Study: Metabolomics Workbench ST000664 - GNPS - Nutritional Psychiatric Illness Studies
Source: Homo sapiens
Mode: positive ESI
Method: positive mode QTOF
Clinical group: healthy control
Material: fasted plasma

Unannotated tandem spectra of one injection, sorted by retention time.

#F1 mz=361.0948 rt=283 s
strong (>30%): 361.098 223.051 305.037
medium (5-30%): 163.073 240.988 301.048 164.076 159.084 215.144 91.053 279.112 249.076 238.858 147.021

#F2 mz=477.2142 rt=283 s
strong (>30%): 417.159 335.176 361.096
medium (5-30%): 279.115 271.207 223.051 305.035 215.142

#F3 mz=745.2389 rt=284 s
strong (>30%): 745.231
medium (5-30%): 59.064 125.106
weak (<5%): 184.071 594.948

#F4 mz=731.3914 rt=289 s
strong (>30%): 731.390 111.092
medium (5-30%): 713.480 184.074 643.283
weak (<5%): 713.506

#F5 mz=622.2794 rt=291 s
strong (>30%): 510.188 566.249 509.184
medium (5-30%): 454.126 223.051 336.181 453.122 279.114 565.246 335.176 280.118 272.209 224.055 271.205

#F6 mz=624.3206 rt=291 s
strong (>30%): 624.317
medium (5-30%): 512.193 568.257 511.190
weak (<5%): 456.134 455.128 510.192 223.054 567.245 280.116 454.123 224.054 279.113 337.185

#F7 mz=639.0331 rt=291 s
strong (>30%): 622.311 510.188
medium (5-30%): 566.250 621.309 509.184 565.248 454.126 453.122 335.176 279.115 336.180 223.051

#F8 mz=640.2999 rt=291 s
strong (>30%): 623.313
medium (5-30%): 511.190 567.253 510.187 566.247 622.311 455.128
weak (<5%): 454.125

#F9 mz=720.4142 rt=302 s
strong (>30%): 720.413
medium (5-30%): 184.074 100.113 621.308
weak (<5%): 465.334 466.339 185.074 437.308 702.533 124.997 465.357

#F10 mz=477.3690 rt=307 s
strong (>30%): 477.368 59.063
medium (5-30%): 417.163 279.116 417.299
weak (<5%): 335.180 195.039 460.297 445.362 419.246

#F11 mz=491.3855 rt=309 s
strong (>30%): 59.063
medium (5-30%): 195.034 431.178
weak (<5%): 310.887

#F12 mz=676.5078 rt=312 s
strong (>30%): 184.074
medium (5-30%): 185.077

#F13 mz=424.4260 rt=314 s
strong (>30%): 59.063 424.429 239.153 407.338
medium (5-30%): 153.004 230.250 364.195 89.060 407.385 392.335 407.301
weak (<5%): 149.131

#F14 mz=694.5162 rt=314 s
strong (>30%): 694.519 579.531
medium (5-30%): 492.475 474.471 664.980
weak (<5%): 677.507 654.420

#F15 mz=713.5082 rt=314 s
strong (>30%): 654.428 184.074 503.293 444.216
medium (5-30%): 475.267 654.399 416.202 162.947 530.428 222.020 287.146
weak (<5%): 698.554 696.545 530.441

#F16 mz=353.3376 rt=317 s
strong (>30%): 232.983 293.003 353.342
medium (5-30%): 250.991 148.888 146.875 311.014 195.036 69.072 59.063
weak (<5%): 233.988

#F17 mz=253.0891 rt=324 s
strong (>30%): 195.036 116.968 59.063
medium (5-30%): 253.089 134.978

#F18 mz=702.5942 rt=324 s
strong (>30%): 184.073
medium (5-30%): 185.076
weak (<5%): 684.552

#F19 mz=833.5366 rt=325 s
strong (>30%): 833.545 219.174
medium (5-30%): 179.107 235.172 346.180 564.338 723.536 688.486
weak (<5%): 564.360 770.531 362.173 799.509 217.159 798.500

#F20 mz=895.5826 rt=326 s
strong (>30%): 701.558
medium (5-30%): 184.073 895.587

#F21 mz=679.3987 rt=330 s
strong (>30%): 184.073 59.063
medium (5-30%): 185.077 621.344 186.077
weak (<5%): 125.001 340.367

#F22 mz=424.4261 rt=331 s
strong (>30%): 59.062 424.427
medium (5-30%): 364.258 239.146 407.332 149.028
weak (<5%): 355.250

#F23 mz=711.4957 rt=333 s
strong (>30%): 652.467 528.473

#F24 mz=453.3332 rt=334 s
strong (>30%): 453.333 187.036
medium (5-30%): 259.067 217.012
weak (<5%): 436.377 88.076 259.216 435.378 240.163 239.137

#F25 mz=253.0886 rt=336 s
strong (>30%): 195.037 116.969 59.064
medium (5-30%): 253.090 134.979

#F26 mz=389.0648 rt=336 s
strong (>30%): 195.036
medium (5-30%): 116.968 371.055 389.064

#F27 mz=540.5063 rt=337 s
strong (>30%): 540.504 327.205
medium (5-30%): 59.063 523.114 89.059 195.038 523.414 133.085

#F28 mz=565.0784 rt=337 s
strong (>30%): 371.053
medium (5-30%): 195.036 565.079 329.007 310.998

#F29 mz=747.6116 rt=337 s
strong (>30%): 689.557 184.073
medium (5-30%): 729.581

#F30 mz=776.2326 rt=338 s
strong (>30%): 776.233 355.070 371.101 717.448
medium (5-30%): 593.451 429.090 281.051 445.119 341.017 503.107 184.074 741.199 297.082 223.063

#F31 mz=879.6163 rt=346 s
strong (>30%): 861.601 780.566 537.508 879.619 602.524 806.507 819.501 519.495
medium (5-30%): 820.455 862.617 861.637 760.431 184.072 520.510

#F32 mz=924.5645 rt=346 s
strong (>30%): 730.533 924.568
medium (5-30%): 184.073

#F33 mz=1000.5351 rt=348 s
strong (>30%): 806.507 1000.527
medium (5-30%): 806.585

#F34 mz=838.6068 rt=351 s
strong (>30%): 780.553
medium (5-30%): 838.603 184.073

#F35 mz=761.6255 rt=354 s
strong (>30%): 703.573 184.074
medium (5-30%): 761.627

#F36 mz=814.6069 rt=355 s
strong (>30%): 756.552
medium (5-30%): 814.603 184.074

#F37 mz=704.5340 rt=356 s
strong (>30%): 184.073 185.076
medium (5-30%): 686.566 125.000 702.315

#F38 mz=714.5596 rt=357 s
strong (>30%): 703.571 184.073 666.481
medium (5-30%): 542.490 714.556 573.482
weak (<5%): 704.569

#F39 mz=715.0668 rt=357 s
strong (>30%): 703.572 704.573 184.073 666.480 542.487
medium (5-30%): 667.489 715.061 543.499 185.076
weak (<5%): 520.504

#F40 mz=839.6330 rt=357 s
strong (>30%): 781.555
medium (5-30%): 184.073 780.549

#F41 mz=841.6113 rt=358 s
strong (>30%): 783.570
medium (5-30%): 841.620 184.073 782.562

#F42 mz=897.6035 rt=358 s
strong (>30%): 703.573
medium (5-30%): 184.073 897.601

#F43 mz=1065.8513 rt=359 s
strong (>30%): 703.572 725.552 1065.840
medium (5-30%): 184.075 666.479 542.493 666.503

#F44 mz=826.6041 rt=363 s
strong (>30%): 768.550 826.594
medium (5-30%): 184.073

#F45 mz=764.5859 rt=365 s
strong (>30%): 706.536 623.501
medium (5-30%): 184.073

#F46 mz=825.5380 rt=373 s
strong (>30%): 825.542
medium (5-30%): 806.566 550.329 478.330 184.073
weak (<5%): 767.576 697.426 623.511 807.592 661.420 808.572 712.262 807.562 496.337

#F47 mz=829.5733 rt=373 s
strong (>30%): 770.480 646.488
medium (5-30%): 771.573 645.484 769.477 624.507 184.073
weak (<5%): 826.896

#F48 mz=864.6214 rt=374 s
strong (>30%): 806.565
medium (5-30%): 864.620 184.073

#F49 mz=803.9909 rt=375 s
strong (>30%): 783.570 782.567 184.074 784.571
medium (5-30%): 621.484 745.475 185.077

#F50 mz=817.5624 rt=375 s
strong (>30%): 759.569
medium (5-30%): 184.073 806.567 758.566

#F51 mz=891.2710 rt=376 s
strong (>30%): 833.585
medium (5-30%): 832.578 891.269 184.075

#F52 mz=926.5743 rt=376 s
strong (>30%): 732.553
medium (5-30%): 926.579 184.074

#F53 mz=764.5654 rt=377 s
strong (>30%): 579.534 623.503

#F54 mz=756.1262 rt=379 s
strong (>30%): 184.073
medium (5-30%): 185.075
weak (<5%): 733.561

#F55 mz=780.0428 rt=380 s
strong (>30%): 759.571 758.567 184.073 760.573
medium (5-30%): 721.473 185.076 597.483

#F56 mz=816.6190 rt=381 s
strong (>30%): 758.567
medium (5-30%): 184.074 816.620

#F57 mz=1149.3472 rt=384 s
strong (>30%): 758.566 782.566
medium (5-30%): 759.568 780.548 781.552 184.073 1149.339

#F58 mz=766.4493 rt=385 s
strong (>30%): 758.567 184.073
medium (5-30%): 625.510 581.538
weak (<5%): 580.537

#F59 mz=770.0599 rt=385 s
strong (>30%): 580.536 758.566 759.569 581.540
medium (5-30%): 184.073 579.533 721.475 770.059 722.480 597.486 598.484 752.548
weak (<5%): 760.571 753.549

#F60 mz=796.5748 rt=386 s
strong (>30%): 796.578
medium (5-30%): 184.073 580.535 737.449
weak (<5%): 784.586 579.533 779.554 782.565 783.562 185.077

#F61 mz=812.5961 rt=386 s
strong (>30%): 812.594
medium (5-30%): 627.532 184.072
weak (<5%): 186.078 185.076 808.580 341.305 782.568 754.573 187.081

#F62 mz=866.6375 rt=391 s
strong (>30%): 808.582
medium (5-30%): 866.635 184.073

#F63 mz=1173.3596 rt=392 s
strong (>30%): 758.566 784.582 780.552 782.564 806.568 746.571 785.581 808.579
medium (5-30%): 804.550 184.074 796.585 781.549 759.572 830.556

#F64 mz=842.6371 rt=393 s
strong (>30%): 784.579
medium (5-30%): 842.633 184.073

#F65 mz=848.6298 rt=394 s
strong (>30%): 790.569
medium (5-30%): 184.072

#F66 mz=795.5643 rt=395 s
strong (>30%): 784.582 184.073
medium (5-30%): 579.534 747.485 623.497 785.585 786.593 736.493 185.075
weak (<5%): 612.499 186.078

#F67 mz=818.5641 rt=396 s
strong (>30%): 760.573 184.073
medium (5-30%): 759.571 635.501 759.497 809.587 810.595 784.586 785.593 808.585 185.077 811.594
weak (<5%): 806.566

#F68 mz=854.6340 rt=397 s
strong (>30%): 796.583
medium (5-30%): 854.630 184.073

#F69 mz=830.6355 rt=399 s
strong (>30%): 772.584
medium (5-30%): 184.074 771.492 647.501

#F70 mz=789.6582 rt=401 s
strong (>30%): 731.604 184.073
medium (5-30%): 730.486
weak (<5%): 784.578

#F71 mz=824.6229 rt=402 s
strong (>30%): 766.573 824.613
medium (5-30%): 184.073

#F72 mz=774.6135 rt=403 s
strong (>30%): 385.273 184.074 390.276
medium (5-30%): 633.522 185.077 186.078 508.281
weak (<5%): 756.534 772.087

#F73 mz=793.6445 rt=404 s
strong (>30%): 184.073 735.570
medium (5-30%): 185.076 734.566 760.582
weak (<5%): 791.041

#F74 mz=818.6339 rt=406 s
strong (>30%): 760.581
medium (5-30%): 184.073

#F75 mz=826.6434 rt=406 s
strong (>30%): 768.587
medium (5-30%): 826.638 184.073

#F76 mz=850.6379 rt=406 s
strong (>30%): 792.588
medium (5-30%): 850.635 184.072

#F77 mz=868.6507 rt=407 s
strong (>30%): 810.598
medium (5-30%): 868.648 184.073

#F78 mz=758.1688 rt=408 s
strong (>30%): 184.073
medium (5-30%): 185.076

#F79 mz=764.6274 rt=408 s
strong (>30%): 579.532 184.073 185.076 186.077
medium (5-30%): 187.080
weak (<5%): 762.132 705.482 760.580 623.498

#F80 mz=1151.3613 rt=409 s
strong (>30%): 782.563 760.581 1151.359
medium (5-30%): 761.585 783.566 184.072 723.485

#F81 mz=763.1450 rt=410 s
strong (>30%): 184.073 185.077
medium (5-30%): 186.078

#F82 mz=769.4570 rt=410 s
strong (>30%): 760.584 761.588 184.073

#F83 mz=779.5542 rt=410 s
strong (>30%): 779.560
medium (5-30%): 504.343 760.583 720.536 478.329
weak (<5%): 577.524 596.545 761.587 184.073 651.441 739.455 607.563 523.313 666.264

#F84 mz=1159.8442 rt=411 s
strong (>30%): 1159.849
medium (5-30%): 760.582 761.590 762.591 763.596 782.561
weak (<5%): 764.592 184.073 798.601 834.593 780.069 786.589 798.543 768.582

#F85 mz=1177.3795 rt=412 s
strong (>30%): 760.581 834.599
medium (5-30%): 761.588 1177.367 184.073
weak (<5%): 782.563 835.603 783.570

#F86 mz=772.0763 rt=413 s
strong (>30%): 184.073 760.580 761.585
medium (5-30%): 185.076 772.071 723.493 599.502 724.487
weak (<5%): 766.565 600.502

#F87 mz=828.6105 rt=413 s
strong (>30%): 828.608
medium (5-30%): 770.598 184.073
weak (<5%): 811.602 810.592

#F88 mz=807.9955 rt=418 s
strong (>30%): 787.603 786.600 184.074 788.606
medium (5-30%): 185.076

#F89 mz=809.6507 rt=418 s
strong (>30%): 809.640 184.073
medium (5-30%): 750.512 786.598 626.519
weak (<5%): 791.641 625.515

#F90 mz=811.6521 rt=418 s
strong (>30%): 184.073 185.076
medium (5-30%): 808.994 125.000

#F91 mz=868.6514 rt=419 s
strong (>30%): 810.598
medium (5-30%): 868.652 184.073
